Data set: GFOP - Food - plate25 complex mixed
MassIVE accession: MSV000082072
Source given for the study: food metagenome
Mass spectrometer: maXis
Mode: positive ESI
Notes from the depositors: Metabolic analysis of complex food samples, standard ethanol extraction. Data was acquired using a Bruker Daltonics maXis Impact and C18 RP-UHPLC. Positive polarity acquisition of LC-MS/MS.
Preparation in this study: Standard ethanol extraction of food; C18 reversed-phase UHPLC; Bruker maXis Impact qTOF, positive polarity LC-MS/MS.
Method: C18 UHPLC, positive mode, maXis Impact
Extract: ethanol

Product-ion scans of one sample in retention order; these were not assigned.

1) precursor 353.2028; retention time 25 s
{"moz": [84.0823, 104.0545, 129.1026, 133.0315, 150.0591, 173.0911, 183.1484, 228.1696, 240.1322, 286.1432], "rel": [88.5, 11.2, 100.0, 15.9, 32.3, 15.1, 17.4, 11.2, 10.6, 10.0]}

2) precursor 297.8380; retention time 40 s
{"moz": [72.0820, 84.0822, 104.0546, 129.1025, 130.0520, 130.1067, 150.0587, 173.0919, 216.1338, 240.1321], "rel": [12.1, 32.7, 5.9, 100.0, 7.6, 9.2, 10.7, 14.8, 7.1, 5.8]}

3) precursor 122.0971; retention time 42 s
{"moz": [77.0429, 79.0552, 80.0593, 95.0511, 103.0551, 104.0622, 105.0463, 105.0707, 106.0743], "rel": [7.9, 25.2, 6.0, 5.4, 65.1, 4.1, 21.4, 100.0, 11.0]}

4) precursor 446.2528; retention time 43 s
{"moz": [72.0844, 120.0815, 129.1027, 147.1112, 150.0561, 204.1360, 216.1339, 219.1510, 240.1348, 351.2053], "rel": [11.2, 18.3, 100.0, 11.8, 18.8, 34.1, 26.6, 11.0, 14.1, 22.1]}

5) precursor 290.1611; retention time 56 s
{"moz": [72.0830, 84.0822, 103.0553, 120.0811, 121.0845, 129.1026, 130.1057, 139.0881, 169.0976, 186.1250], "rel": [9.9, 35.0, 4.7, 73.8, 7.8, 100.0, 6.4, 4.0, 5.8, 16.1]}

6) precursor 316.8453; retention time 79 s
{"moz": [72.0812, 84.0828, 102.0567, 129.1027, 130.1089, 150.0589, 173.0914, 183.1534, 216.1312, 240.1327], "rel": [6.8, 22.7, 5.0, 100.0, 5.0, 11.3, 6.8, 5.3, 6.9, 5.4]}

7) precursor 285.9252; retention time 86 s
{"moz": [70.0670, 84.0460, 84.0825, 110.0720, 112.0883, 129.1048, 176.1199, 183.1476, 231.1249, 238.1655], "rel": [16.3, 12.8, 17.7, 100.0, 10.0, 9.5, 14.3, 8.4, 49.3, 8.0]}

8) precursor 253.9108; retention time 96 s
{"moz": [91.0567, 118.0674, 119.0491, 123.0437, 136.0761, 137.0788, 147.0480, 165.0536], "rel": [11.3, 6.6, 16.5, 23.1, 100.0, 7.8, 4.9, 12.3]}

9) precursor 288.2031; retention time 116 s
{"moz": [70.0677, 84.0830, 110.0722, 129.1023, 175.1179, 176.1173, 177.1208, 221.1389, 231.1244, 249.0978], "rel": [27.8, 16.3, 100.0, 14.9, 13.2, 31.9, 10.4, 12.7, 50.4, 16.0]}

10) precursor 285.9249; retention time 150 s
{"moz": [70.0675, 84.0831, 93.0460, 110.0721, 112.0873, 129.1026, 176.1194, 231.1237, 246.1647, 284.1359], "rel": [31.2, 17.4, 15.3, 100.0, 15.5, 24.4, 26.2, 45.9, 11.2, 9.5]}

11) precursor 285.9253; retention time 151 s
{"moz": [70.0664, 84.0817, 110.0719, 111.0753, 129.1018, 176.1178, 221.1414, 231.1252, 232.1326, 254.1607], "rel": [18.2, 16.8, 100.0, 8.9, 16.7, 25.8, 10.7, 46.0, 10.1, 10.5]}

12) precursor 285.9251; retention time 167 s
{"moz": [70.0676, 84.0467, 84.0824, 110.0720, 112.0880, 129.1026, 130.0493, 156.0780, 176.1186, 231.1252], "rel": [20.6, 9.3, 19.3, 100.0, 13.3, 14.6, 11.7, 8.9, 18.3, 57.4]}

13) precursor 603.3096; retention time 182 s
{"moz": [147.0758, 169.1343, 197.1276, 208.1078, 233.1282, 244.1294, 245.1342, 338.1369, 585.2705, 603.3150], "rel": [15.2, 13.0, 18.5, 19.6, 13.3, 100.0, 17.2, 25.3, 33.8, 22.7]}

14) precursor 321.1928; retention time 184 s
{"moz": [70.0673, 84.0825, 110.0720, 120.0811, 166.0617, 178.1342, 223.1550, 234.1245, 251.1522, 263.1400], "rel": [14.5, 38.0, 100.0, 9.9, 20.2, 12.0, 9.6, 12.8, 9.3, 16.2]}

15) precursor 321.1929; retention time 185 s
{"moz": [70.0673, 84.0821, 110.0722, 120.0810, 166.0615, 178.1332, 223.1547, 234.1250, 251.1516, 263.1398], "rel": [9.5, 39.1, 100.0, 15.6, 20.9, 11.4, 9.0, 9.3, 9.6, 11.4]}

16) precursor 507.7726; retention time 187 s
{"moz": [110.0723, 155.0934, 217.1176, 266.1261, 314.1716, 345.1700, 363.1761, 473.2315, 474.2131, 491.2340], "rel": [39.9, 17.8, 100.0, 28.9, 67.7, 31.7, 36.5, 16.9, 33.9, 18.2]}

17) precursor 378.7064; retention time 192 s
{"moz": [84.0824, 110.0720, 129.1028, 166.0617, 209.0928, 223.1555, 224.1756, 234.1245, 251.1505, 263.1392], "rel": [26.9, 100.0, 69.6, 34.9, 15.7, 17.3, 16.0, 19.8, 23.7, 61.1]}

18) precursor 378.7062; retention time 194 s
{"moz": [70.0671, 84.0821, 110.0720, 129.1027, 166.0614, 209.0924, 223.1558, 234.1244, 251.1503, 263.1393], "rel": [17.8, 27.2, 100.0, 64.9, 33.4, 16.4, 15.0, 18.8, 21.8, 53.6]}

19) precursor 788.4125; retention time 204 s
{"moz": [241.1303, 286.1465, 601.2993, 658.3171, 675.3320, 768.4440, 768.9443, 771.3833, 772.3815, 788.4125], "rel": [2.8, 2.1, 2.1, 2.1, 5.5, 5.7, 5.3, 4.8, 3.0, 100.0]}

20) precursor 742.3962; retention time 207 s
{"moz": [284.1241, 369.2129, 383.1920, 397.2077, 468.2816, 496.2758, 497.2791, 595.3435, 643.3282, 742.3958], "rel": [42.5, 14.3, 43.0, 36.0, 19.9, 47.9, 13.5, 15.9, 24.6, 100.0]}

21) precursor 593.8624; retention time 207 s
{"moz": [86.0979, 129.1032, 131.1177, 226.1548, 242.1490, 279.1333, 280.1373, 455.2984, 554.3648, 593.8618], "rel": [24.6, 18.3, 32.9, 26.3, 22.5, 100.0, 17.1, 14.5, 20.9, 17.8]}

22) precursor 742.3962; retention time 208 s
{"moz": [284.1238, 369.2127, 383.1921, 397.2075, 468.2809, 496.2759, 497.2787, 595.3434, 643.3281, 742.3956], "rel": [48.6, 15.2, 46.9, 38.9, 20.6, 49.9, 12.9, 16.2, 24.3, 100.0]}

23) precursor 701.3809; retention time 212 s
{"moz": [185.1643, 213.1606, 244.0928, 246.1442, 327.2020, 357.1765, 359.1196, 456.2433, 489.2296, 701.3804], "rel": [69.8, 72.1, 100.0, 38.3, 67.4, 34.8, 51.9, 48.8, 34.2, 58.9]}

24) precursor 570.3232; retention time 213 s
{"moz": [169.1337, 183.1489, 184.1510, 197.1284, 199.1069, 211.1432, 312.1926, 365.1994, 520.7911, 521.2924], "rel": [26.0, 100.0, 14.6, 51.8, 18.8, 45.8, 34.1, 20.7, 29.1, 20.8]}

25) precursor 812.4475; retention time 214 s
{"moz": [226.1192, 355.1597, 454.2297, 468.2457, 539.3168, 567.3117, 568.3149, 680.3974, 699.3676, 812.4479], "rel": [12.2, 25.4, 23.5, 42.6, 14.9, 53.6, 15.5, 19.2, 12.4, 100.0]}

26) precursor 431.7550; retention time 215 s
{"moz": [70.0669, 84.0823, 110.0717, 120.0807, 129.1023, 166.0613, 176.1182, 226.1184, 263.1382, 264.1383], "rel": [21.4, 20.7, 97.5, 17.0, 100.0, 12.5, 28.9, 39.8, 72.5, 12.0]}

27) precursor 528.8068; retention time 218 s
{"moz": [70.0672, 129.1021, 181.0975, 209.0930, 279.1339, 280.1358, 367.7307, 410.2373, 438.2318, 455.2616], "rel": [11.2, 43.2, 24.9, 12.6, 100.0, 15.9, 10.2, 10.6, 20.7, 10.0]}

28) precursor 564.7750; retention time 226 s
{"moz": [110.0721, 120.0807, 136.0755, 155.0812, 217.1334, 233.1279, 245.1281, 261.1236, 337.2216, 357.1503], "rel": [43.0, 27.7, 100.0, 36.6, 79.6, 44.6, 25.0, 36.4, 36.4, 52.7]}

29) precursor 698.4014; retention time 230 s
{"moz": [211.1423, 226.1166, 339.1995, 355.1583, 454.2257, 468.2410, 539.3136, 567.3083, 585.3185, 698.4016], "rel": [19.0, 44.4, 21.6, 70.0, 39.7, 63.7, 19.6, 46.0, 44.4, 100.0]}

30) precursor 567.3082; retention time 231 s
{"moz": [183.1479, 211.1436, 226.1162, 258.1075, 339.1992, 355.1581, 356.1612, 454.2256, 468.2406, 539.3119], "rel": [19.8, 18.8, 72.4, 19.0, 27.4, 100.0, 21.5, 26.0, 65.1, 22.0]}
